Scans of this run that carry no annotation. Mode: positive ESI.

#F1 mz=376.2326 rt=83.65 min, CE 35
112.8615	563
123.0294	666
159.8431	356
193.0383	476
269.1553	598
299.9563	415
320.2764	456
327.2522	392
331.3697	763
339.6957	357
341.1025	999
344.9574	750
358.2335	893
359.0419	956

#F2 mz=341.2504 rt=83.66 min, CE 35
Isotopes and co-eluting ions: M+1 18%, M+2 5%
121.0622	43
135.0079	41
247.2865	51
305.3256	29
323.2570	999

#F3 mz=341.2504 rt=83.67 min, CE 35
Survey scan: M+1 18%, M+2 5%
247.1923	24
301.2032	21
307.2155	75
325.1542	999
326.0548	21

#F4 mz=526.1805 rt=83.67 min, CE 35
199.0412	290
283.3180	455
294.7484	219
337.3810	221
361.2219	235
367.3579	233
408.0707	292
438.7070	418
477.3755	245
482.2863	308
491.3127	277
507.3115	455
508.3588	999
509.3864	395

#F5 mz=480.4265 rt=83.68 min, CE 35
215.0530	92
293.3634	156
325.3203	73
337.0356	70
346.2534	78
418.4953	88
419.2203	102
420.0589	198
422.0201	128
423.3396	97
445.1391	121
446.3795	81
460.6754	80
462.2723	999

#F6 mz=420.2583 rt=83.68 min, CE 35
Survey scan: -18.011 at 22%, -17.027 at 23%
183.1441	294
273.0623	211
290.0102	263
292.0545	273
335.2879	186
338.9014	255
348.4156	318
361.2163	266
363.2013	372
371.1342	394
384.2815	389
385.1495	394
402.3823	999
403.2378	265

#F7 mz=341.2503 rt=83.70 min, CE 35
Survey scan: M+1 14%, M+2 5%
108.9705	24
120.9734	27
135.0641	32
147.0683	26
149.0773	20
231.2209	22
247.2994	62
305.2140	32
323.2313	999

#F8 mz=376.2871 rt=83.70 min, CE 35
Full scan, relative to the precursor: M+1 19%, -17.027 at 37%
124.9150	87
146.8581	102
220.1813	138
223.0058	174
279.1548	146
299.1527	149
317.2807	291
318.0229	92
331.3360	182
334.3656	198
343.2493	124
344.3908	153
358.2508	999
359.1559	471

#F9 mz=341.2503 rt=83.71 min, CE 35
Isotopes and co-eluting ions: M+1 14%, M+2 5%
108.9756	21
247.1716	34
301.2331	23
307.3715	82
324.1089	36
325.1864	999

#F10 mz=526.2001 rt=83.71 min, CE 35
211.1443	120
252.9229	88
293.2150	215
354.0511	85
381.4502	105
437.2855	86
463.4728	100
466.5245	257
467.8068	110
481.9307	121
490.5035	120
503.1695	86
508.2125	547
509.2856	999

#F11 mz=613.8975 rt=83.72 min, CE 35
313.3695	732
335.1718	465
367.2286	525
368.2111	504
425.4629	512
430.2488	369
441.3295	935
499.4243	441
501.9963	356
526.3326	356
539.3226	470
578.1152	589
595.2835	716
596.5534	999

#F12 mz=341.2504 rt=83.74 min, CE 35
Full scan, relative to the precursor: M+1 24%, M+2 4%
109.0675	21
120.9651	25
134.9781	39
147.0301	21
149.1346	27
247.2233	44
305.3647	34
323.2190	999

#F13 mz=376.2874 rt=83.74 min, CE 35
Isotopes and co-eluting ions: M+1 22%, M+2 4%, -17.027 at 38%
122.9415	156
152.1667	75
154.9426	82
158.9216	89
170.9635	65
213.1428	118
249.2409	61
261.1729	208
292.9481	77
319.0025	244
341.3806	378
345.8925	99
358.4422	999
359.2119	444

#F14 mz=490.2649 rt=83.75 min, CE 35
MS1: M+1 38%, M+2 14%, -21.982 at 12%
206.9785	33
239.1023	70
269.1681	293
313.3456	65
341.3221	109
357.1987	178
400.7574	73
431.3178	64
439.1612	53
441.2326	42
454.3570	32
471.1591	49
471.7737	148
472.8626	999

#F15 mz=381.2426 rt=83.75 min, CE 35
193.0887	26
209.0673	50
279.1874	39
293.1689	46
305.1544	29
321.2684	61
323.2682	74
335.3879	45
345.3596	33
363.2679	999
364.2354	47
371.8517	36

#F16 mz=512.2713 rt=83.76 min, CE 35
324.2863	197
337.0504	187
366.0561	206
372.2723	259
392.8824	254
454.3098	207
463.5181	220
466.2486	192
467.5366	233
474.3817	173
476.2679	346
486.4622	208
494.3929	999
495.2531	705

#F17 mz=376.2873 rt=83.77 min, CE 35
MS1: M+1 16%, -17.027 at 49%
156.9035	172
197.0518	117
262.2825	147
281.2262	113
295.0057	114
299.2002	91
307.3521	72
314.9980	182
326.8723	185
341.0895	579
345.1163	97
348.3647	98
358.4243	999
359.2047	456

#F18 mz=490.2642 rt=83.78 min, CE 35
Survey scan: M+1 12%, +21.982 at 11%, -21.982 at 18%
161.0186	242
255.1053	116
269.2177	999
313.1586	993
356.1895	166
357.2895	328
377.7715	164
401.0883	231
404.2795	252
427.2184	377
440.9787	225
446.3942	150
454.5247	134
473.4445	189

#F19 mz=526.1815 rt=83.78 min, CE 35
199.1016	331
283.2617	999
324.0549	343
325.2521	378
334.2171	304
374.1931	324
393.3724	340
406.7523	354
412.2250	271
423.3522	268
465.7444	295
466.4456	335
507.3201	956
509.2327	461

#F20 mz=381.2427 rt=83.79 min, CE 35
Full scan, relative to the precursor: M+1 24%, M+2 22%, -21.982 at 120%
178.9129	23
193.0291	24
237.0828	21
265.1341	24
293.2319	57
307.0899	44
321.2230	63
323.1515	51
345.2308	33
353.2128	24
363.3065	999
364.1545	20

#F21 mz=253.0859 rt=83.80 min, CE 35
102.8953	96
136.8475	63
150.9943	999
171.2148	81
175.0426	112
177.0873	111
179.0483	73
197.1373	122
207.2400	240
209.0039	136
217.1371	181
225.1810	284
235.2269	466
237.9838	149

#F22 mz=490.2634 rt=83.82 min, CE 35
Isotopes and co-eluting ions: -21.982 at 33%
179.0049	27
241.1369	30
269.0949	101
305.1004	26
313.2135	327
349.3823	35
357.3861	88
400.7039	26
416.3184	25
431.4145	36
444.0457	43
454.9312	79
472.0413	114
472.8051	999

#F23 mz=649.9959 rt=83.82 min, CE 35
491.1628	196
529.4080	155
533.5577	256
537.2294	165
547.2589	185
548.6352	372
561.2955	145
589.2044	303
590.6645	177
592.3768	237
603.3856	189
605.2441	185
631.4091	999
632.4249	669

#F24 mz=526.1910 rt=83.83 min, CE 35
311.3463	197
312.2249	185
325.2014	344
327.2425	258
345.0553	211
438.3907	237
451.4392	350
464.3903	198
465.3445	295
467.0993	291
479.9271	376
490.2664	473
508.0213	605
509.0792	999

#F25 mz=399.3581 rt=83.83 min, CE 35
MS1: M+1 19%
296.3477	999
381.3810	51

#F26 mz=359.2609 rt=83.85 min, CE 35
158.9180	26
185.0343	22
226.9273	20
247.1664	42
251.2532	161
265.2674	91
271.2024	31
327.7585	21
341.1728	999
342.0797	51
349.7429	46

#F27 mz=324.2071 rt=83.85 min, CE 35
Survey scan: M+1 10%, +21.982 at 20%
212.1389	24
268.1323	999

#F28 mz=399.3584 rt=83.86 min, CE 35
296.3033	999
381.2891	69

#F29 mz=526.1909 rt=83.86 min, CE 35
280.3146	275
282.1794	497
298.3329	302
326.8712	343
353.3444	248
354.2462	241
437.4186	388
462.9402	269
466.2766	760
477.4022	428
490.8970	295
507.4908	693
508.5021	999
509.4041	513

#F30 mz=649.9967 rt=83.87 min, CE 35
293.0024	167
347.0718	199
383.3023	261
432.5021	163
459.7059	255
519.2549	159
531.5392	150
589.5185	254
591.3289	210
592.6003	371
613.4933	170
614.2363	195
631.3316	999
632.3937	631

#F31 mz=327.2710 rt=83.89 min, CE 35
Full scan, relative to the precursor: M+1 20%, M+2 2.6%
174.7961	44
176.9252	42
197.0068	33
215.1429	47
251.0161	177
252.9445	374
255.1061	109
269.0227	45
283.0987	37
287.9602	43
293.2181	73
297.3107	75
309.3156	40
311.1346	999

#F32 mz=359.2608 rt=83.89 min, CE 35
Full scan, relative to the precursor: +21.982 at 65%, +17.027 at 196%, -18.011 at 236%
121.0398	52
157.0989	24
244.1991	21
247.0480	69
255.0319	46
265.2035	68
271.1010	23
285.1774	26
299.2391	27
323.2979	41
331.2840	48
341.1832	999
342.2071	23

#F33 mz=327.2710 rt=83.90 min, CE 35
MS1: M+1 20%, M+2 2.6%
141.0186	22
170.1164	20
213.2465	22
214.2306	27
250.2535	63
282.2035	41
292.2921	39
297.1547	36
299.7481	22
310.1516	999
311.0886	70

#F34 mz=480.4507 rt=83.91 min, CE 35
279.1474	76
318.9374	116
324.2321	93
349.2709	100
365.3859	94
380.0232	89
420.4576	96
422.2437	210
423.4746	83
431.2401	254
435.3171	219
452.3565	91
462.4619	999
463.4002	241

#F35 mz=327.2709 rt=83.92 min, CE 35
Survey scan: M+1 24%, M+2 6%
97.0389	39
174.9096	63
181.0760	46
183.0815	36
187.0649	35
197.0107	37
215.0522	45
227.0962	38
250.9487	135
253.0333	322
255.1487	144
293.2374	60
309.2283	45
311.1974	999

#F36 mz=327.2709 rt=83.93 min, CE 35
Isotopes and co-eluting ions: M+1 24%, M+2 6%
111.0593	23
129.0195	23
129.9230	20
144.0389	21
213.1518	22
214.1568	28
228.1107	22
249.1418	42
250.1922	64
282.1896	42
292.3512	32
296.9733	35
310.1888	999
311.0567	99

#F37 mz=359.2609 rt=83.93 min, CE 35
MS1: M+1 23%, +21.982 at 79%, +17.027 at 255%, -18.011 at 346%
145.0013	28
245.2188	29
247.1482	34
251.2976	171
265.1675	50
270.9441	47
277.2199	27
313.1574	88
315.3116	40
317.0849	23
323.1460	40
341.1781	999
342.0885	73
349.9220	36

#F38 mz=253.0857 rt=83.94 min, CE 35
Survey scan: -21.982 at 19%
102.9896	93
122.9458	74
129.0569	101
150.9040	999
153.0658	95
169.0654	196
193.1457	126
197.1423	226
209.1299	102
217.2730	198
225.1245	234
234.1382	128
235.1604	699
238.1031	123

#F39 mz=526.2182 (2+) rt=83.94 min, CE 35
351.1448	214
403.2354	188
405.3864	157
409.2186	160
410.6006	175
463.4902	307
464.9492	235
466.3053	284
490.7911	292
507.3481	206
508.3400	999
509.2847	206
517.2148	339
552.0651	173

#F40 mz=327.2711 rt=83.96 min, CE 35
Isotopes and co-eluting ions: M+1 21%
175.0414	56
183.1222	35
187.0176	32
196.8524	36
212.9387	33
215.1767	36
251.0740	122
252.9649	352
255.1107	127
283.2952	32
293.0283	81
297.2667	32
301.3389	34
311.1707	999

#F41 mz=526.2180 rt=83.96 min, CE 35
220.8999	321
223.1600	359
291.7188	329
324.2761	381
341.9453	406
353.9971	400
441.2259	532
466.2974	476
477.2075	446
495.5059	417
503.4656	336
508.1154	996
509.5306	999
516.8425	502

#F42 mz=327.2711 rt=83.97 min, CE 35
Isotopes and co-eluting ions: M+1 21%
96.9452	28
112.1298	20
128.9796	26
154.9758	22
155.9440	33
214.1846	56
228.1453	47
250.2726	63
252.0986	23
282.2488	45
292.2295	77
297.0304	33
310.2207	999
311.3125	43

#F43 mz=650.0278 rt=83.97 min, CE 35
263.1649	494
346.0493	334
394.1782	334
477.3613	398
535.2761	290
568.1477	601
575.5391	316
589.4619	697
592.3090	351
593.6982	325
614.0240	437
630.9128	379
631.5908	757
632.6472	999

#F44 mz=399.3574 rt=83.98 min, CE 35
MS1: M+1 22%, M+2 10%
209.0671	122
229.1246	91
254.0793	81
255.0652	93
267.0223	147
269.2660	85
271.1719	214
309.3849	153
311.2642	102
313.1839	94
327.1158	79
345.0687	128
353.0724	79
381.2631	999

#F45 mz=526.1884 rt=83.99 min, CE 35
351.1840	214
369.1692	166
394.4797	167
411.4133	180
447.4842	266
451.2786	194
465.4772	226
466.3826	203
477.1608	217
479.5189	147
484.8856	156
507.3145	999
508.3168	411
509.2274	331

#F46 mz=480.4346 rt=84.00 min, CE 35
157.0136	173
177.1027	131
227.2738	196
240.2195	159
279.3247	135
299.9302	162
324.1505	231
350.2211	199
434.0009	191
434.6884	144
444.3293	301
461.0576	195
462.2506	999
463.3766	554

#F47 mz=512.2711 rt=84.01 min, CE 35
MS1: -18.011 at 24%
227.1551	241
296.7531	316
353.2552	260
368.3314	397
379.1401	225
397.2261	264
452.3287	527
453.1786	307
466.5585	219
468.3979	270
476.5418	398
481.2643	212
493.9968	904
495.1556	999

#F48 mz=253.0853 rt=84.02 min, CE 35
125.0720	74
129.0276	106
151.1200	999
169.0572	120
175.1264	154
177.2034	225
195.1582	227
197.1267	222
211.2597	95
217.1056	138
225.1549	206
231.9514	79
235.2525	456
238.0626	147

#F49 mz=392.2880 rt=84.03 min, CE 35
149.0126	999
149.9896	690
167.0540	233
167.9854	124
261.2725	100
279.8791	819
299.2789	115
332.1473	180
340.6964	151
343.2114	94
356.2351	136
373.3529	121
374.3434	681
375.3600	289

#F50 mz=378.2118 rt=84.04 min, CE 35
139.0393	105
223.1559	105
242.1352	152
250.2435	129
261.1176	167
290.9048	130
314.9577	94
320.3681	90
342.2585	90
342.9112	288
348.9980	94
350.3677	94
360.3698	999
361.2524	333

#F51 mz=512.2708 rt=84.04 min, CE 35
335.8170	135
381.7530	144
390.7629	198
393.3458	139
407.2445	135
438.2963	176
449.1772	161
458.1576	218
459.4393	192
466.4384	150
477.1145	839
484.7642	155
494.2525	999
495.1301	511

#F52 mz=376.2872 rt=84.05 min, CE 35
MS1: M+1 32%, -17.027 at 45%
122.8847	46
152.1555	40
257.0547	80
281.3238	58
289.2560	47
305.1122	44
317.2560	117
319.3791	303
321.2454	42
330.7540	47
335.1542	44
341.3217	116
359.2328	999
360.2531	209

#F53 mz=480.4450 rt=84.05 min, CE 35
169.0156	139
232.8204	100
311.1180	104
348.1833	179
364.8887	103
381.2286	107
417.0277	275
419.9675	210
421.0049	156
422.3882	280
434.1638	293
444.1386	315
445.4987	227
462.4400	999

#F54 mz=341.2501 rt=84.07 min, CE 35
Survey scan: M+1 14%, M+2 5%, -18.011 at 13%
307.1853	97
325.1770	999

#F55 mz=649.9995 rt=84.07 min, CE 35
212.1559	460
265.2242	331
266.2151	615
293.1777	328
330.9099	347
419.2365	355
445.2720	517
463.5298	354
521.2523	440
575.1715	999
593.3364	344
621.3474	331
631.4807	839
632.6418	625

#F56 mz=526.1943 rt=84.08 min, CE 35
253.2261	303
265.0278	497
279.2540	289
326.9648	296
333.1644	829
334.1168	683
354.3265	318
437.2488	457
447.1933	710
467.4608	427
491.2503	578
507.3452	999
509.3535	552
516.9570	337

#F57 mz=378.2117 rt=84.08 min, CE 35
110.9725	204
136.9957	237
208.1006	209
211.2406	499
219.2117	285
222.2005	207
289.0166	507
306.1840	261
313.0834	208
318.3303	415
319.2738	552
342.2481	612
359.7563	737
361.3999	999

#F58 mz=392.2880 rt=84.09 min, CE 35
148.9225	999
150.0700	490
166.9709	198
168.0362	145
190.9981	116
305.1969	101
321.7448	114
343.1578	108
346.9227	103
347.8398	119
357.0116	364
360.7353	152
374.3210	953
375.1165	271

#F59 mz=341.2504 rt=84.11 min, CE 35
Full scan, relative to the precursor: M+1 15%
109.0371	22
120.9303	32
135.0648	42
247.2096	49
305.2529	23
323.2669	999

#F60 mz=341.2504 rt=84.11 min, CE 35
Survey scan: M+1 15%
108.9910	26
123.0164	22
174.9515	20
247.2592	21
307.2080	77
325.2090	999

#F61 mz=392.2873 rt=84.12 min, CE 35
148.9821	999
149.9623	179
156.8768	92
166.8146	111
280.2218	81
280.9903	81
298.2885	69
307.2405	110
332.3852	103
334.4030	160
343.3739	102
365.1114	97
374.2383	597
375.2290	390

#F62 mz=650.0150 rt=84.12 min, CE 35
305.1474	384
363.2943	279
399.2967	174
419.0560	289
433.2300	360
448.4824	273
463.3987	402
505.2880	239
533.7105	178
575.2560	222
589.2932	723
593.2139	439
603.4623	362
631.9023	999

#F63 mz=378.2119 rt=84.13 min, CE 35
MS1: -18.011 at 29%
110.9565	86
122.9047	127
141.0400	110
144.9446	143
157.0278	181
195.1193	135
216.8120	189
260.0847	166
287.9882	126
317.9546	81
333.9305	126
360.3347	999
361.2859	117
369.1607	87

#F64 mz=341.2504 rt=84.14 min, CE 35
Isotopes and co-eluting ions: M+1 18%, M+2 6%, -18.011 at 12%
121.0119	34
134.9915	32
161.0135	27
247.1536	50
305.2365	35
323.1878	999

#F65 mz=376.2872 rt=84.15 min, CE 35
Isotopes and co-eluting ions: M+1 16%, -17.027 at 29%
125.1125	187
230.8719	121
280.1304	131
288.2985	352
295.1979	275
317.1456	191
329.8205	192
331.3445	366
333.0900	188
339.9975	649
341.1931	608
358.2627	999
359.1054	366
367.2591	165

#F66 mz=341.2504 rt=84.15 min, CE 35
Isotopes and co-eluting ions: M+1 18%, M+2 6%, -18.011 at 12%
123.1244	21
307.2665	94
324.7540	145
325.3618	999

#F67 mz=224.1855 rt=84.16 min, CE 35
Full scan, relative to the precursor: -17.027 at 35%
182.8630	999
207.0666	299
208.0189	28

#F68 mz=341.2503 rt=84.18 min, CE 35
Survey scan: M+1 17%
121.0273	39
135.0168	42
149.1215	25
169.1067	22
217.1822	25
231.1427	24
245.1959	29
247.2281	57
299.1760	21
305.2505	47
323.1777	999

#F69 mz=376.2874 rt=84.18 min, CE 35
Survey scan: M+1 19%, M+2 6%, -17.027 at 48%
140.9213	173
162.1706	156
181.9688	153
226.2434	129
246.0994	196
262.2534	133
320.2376	153
323.1012	133
334.3981	249
340.2284	217
349.2826	171
358.1581	999
359.2268	554
367.8419	286

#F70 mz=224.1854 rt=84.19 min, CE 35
182.8732	999
207.0395	402
208.0502	42

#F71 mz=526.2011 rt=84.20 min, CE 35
312.7271	183
317.2985	236
340.2078	211
354.0731	282
406.4437	205
431.3478	252
437.1828	182
446.4748	362
465.4211	202
479.3150	254
484.9097	250
507.4894	999
508.5264	500
509.3036	497

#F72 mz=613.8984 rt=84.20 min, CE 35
293.1660	559
345.1144	415
349.3286	351
367.0621	505
425.1195	588
467.3745	449
497.7014	384
525.1448	762
533.3943	453
536.3539	512
539.2930	689
553.4409	959
557.2672	432
595.1777	999

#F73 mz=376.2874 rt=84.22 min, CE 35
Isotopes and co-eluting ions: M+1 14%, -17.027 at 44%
112.9115	121
169.1975	99
211.2392	104
219.9743	117
225.1915	116
275.1113	91
277.2289	84
301.7793	87
320.1457	230
330.2373	103
340.6768	139
341.3237	267
358.2804	999
359.0962	310

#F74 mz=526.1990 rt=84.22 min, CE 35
309.3143	196
319.2780	288
351.3781	416
390.2984	174
396.2285	185
421.2388	154
433.4095	179
450.5152	189
465.1699	355
466.2497	598
477.3466	226
507.4342	586
508.4778	999
509.5726	168

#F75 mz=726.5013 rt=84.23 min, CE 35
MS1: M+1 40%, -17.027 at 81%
317.2889	275
348.2305	193
406.1489	502
423.1047	194
451.4677	192
482.4407	214
550.2466	262
554.6699	200
581.5643	221
597.5987	999
667.5097	527
683.7124	178
708.1946	728
708.9074	636

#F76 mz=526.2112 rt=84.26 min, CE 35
155.0801	278
296.2238	172
308.9140	277
327.2654	212
329.0568	177
354.2156	201
382.1131	229
437.4683	260
447.2172	324
479.7328	377
491.3093	303
507.3909	545
508.5025	999
509.3393	200

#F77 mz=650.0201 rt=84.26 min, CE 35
268.0028	235
399.3840	190
423.0679	227
476.9453	331
493.3703	243
517.5157	261
532.2158	231
575.4763	165
589.3594	411
591.4495	333
603.3414	355
613.3835	362
631.4134	999
632.3396	503

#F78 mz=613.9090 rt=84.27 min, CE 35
283.3068	328
295.2006	359
309.1730	530
311.2328	440
351.3153	411
423.2569	331
481.0849	460
483.4894	344
485.5303	474
525.3715	570
554.5685	397
574.5324	397
578.1619	626
595.2985	999

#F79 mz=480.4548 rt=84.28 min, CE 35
220.2551	161
308.3259	160
321.2372	172
337.2478	212
362.0744	178
380.2245	247
408.0305	204
418.6803	160
422.3241	244
433.8260	171
444.7436	216
462.3983	999
463.1303	871
465.2377	254

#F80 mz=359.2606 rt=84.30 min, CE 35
132.8496	42
151.0691	61
181.1224	24
187.2312	23
211.1142	48
234.9537	36
247.3047	37
251.1400	159
265.3348	56
313.1368	85
323.0628	43
341.2472	999
342.1808	25
349.7000	44

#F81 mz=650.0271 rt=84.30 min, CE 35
327.2311	227
362.9415	215
409.4659	265
509.4667	220
519.4687	291
537.4342	388
561.5087	333
566.0200	245
575.3246	424
589.2938	408
591.1741	376
593.5694	342
631.4007	999
632.3771	639

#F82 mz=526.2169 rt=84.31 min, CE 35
338.2807	178
362.9830	149
378.4079	222
387.2939	290
392.4525	172
393.9379	193
396.3054	199
452.5436	278
466.5478	396
480.1197	181
484.8354	608
490.3104	343
508.5341	999
509.3463	389

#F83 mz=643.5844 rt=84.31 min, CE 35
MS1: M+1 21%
251.1370	469
349.4038	393
365.0839	664
379.7303	406
386.2742	564
419.2844	365
441.3141	385
494.9616	669
511.5056	430
569.4398	999
571.2042	956
583.5062	456
597.1051	365
608.0991	366

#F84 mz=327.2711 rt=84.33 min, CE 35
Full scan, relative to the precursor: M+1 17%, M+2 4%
177.0254	30
182.9920	64
187.0731	47
215.1285	43
229.1259	39
239.1694	32
250.8953	220
253.0069	263
255.1072	148
293.2182	48
297.3534	65
301.3474	29
311.1956	999
312.1526	57

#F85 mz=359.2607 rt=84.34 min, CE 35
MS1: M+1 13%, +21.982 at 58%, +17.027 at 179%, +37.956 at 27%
134.9620	67
136.9789	21
211.1517	99
224.0406	27
247.2291	45
251.3110	99
265.2842	50
284.8327	25
300.9433	25
310.1907	36
313.1293	26
323.2378	88
341.2432	999

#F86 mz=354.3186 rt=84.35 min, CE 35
117.0529	28
128.9995	21
174.8624	32
193.9594	20
213.0539	23
294.2381	29
295.2287	80
312.2534	47
313.3152	999
318.2498	22
331.1394	519
336.2929	864

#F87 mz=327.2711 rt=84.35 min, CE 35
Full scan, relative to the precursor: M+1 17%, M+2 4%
131.9870	22
155.8952	22
199.9517	21
214.1686	44
228.0738	47
250.1877	75
292.2998	37
297.2106	41
310.1614	999
311.0663	60

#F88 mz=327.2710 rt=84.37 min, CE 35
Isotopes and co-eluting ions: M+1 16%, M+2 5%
96.9663	38
130.8539	34
137.1254	53
176.8812	43
181.1959	30
182.9645	40
229.2457	70
250.9639	192
252.9615	368
255.0133	119
283.1922	54
287.9003	52
297.2751	88
311.1903	999

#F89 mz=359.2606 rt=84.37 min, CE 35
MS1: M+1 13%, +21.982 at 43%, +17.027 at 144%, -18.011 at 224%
133.0318	65
135.0484	77
159.0930	33
203.2324	36
213.1332	30
245.2524	21
247.2529	138
265.0835	44
273.1502	29
300.8199	39
310.0910	24
340.3852	78
341.3163	999
344.2786	25

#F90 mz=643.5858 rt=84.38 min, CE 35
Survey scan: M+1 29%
208.9378	213
251.1116	307
311.2422	308
347.1656	284
365.3766	263
397.2601	250
437.4888	365
531.3132	235
544.3182	218
585.6179	384
594.3326	735
608.1699	218
625.2893	999
633.2574	346

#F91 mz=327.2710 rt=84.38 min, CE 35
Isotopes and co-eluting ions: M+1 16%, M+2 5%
129.0516	36
156.1088	27
214.2099	26
227.1899	23
250.3074	55
282.2304	31
310.1989	999
311.2464	42

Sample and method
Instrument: LTQ-FT (Thermo Fisher Scientific)
Run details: blank or medium control
Dataset: LC-MS analysis of parsley
Accession: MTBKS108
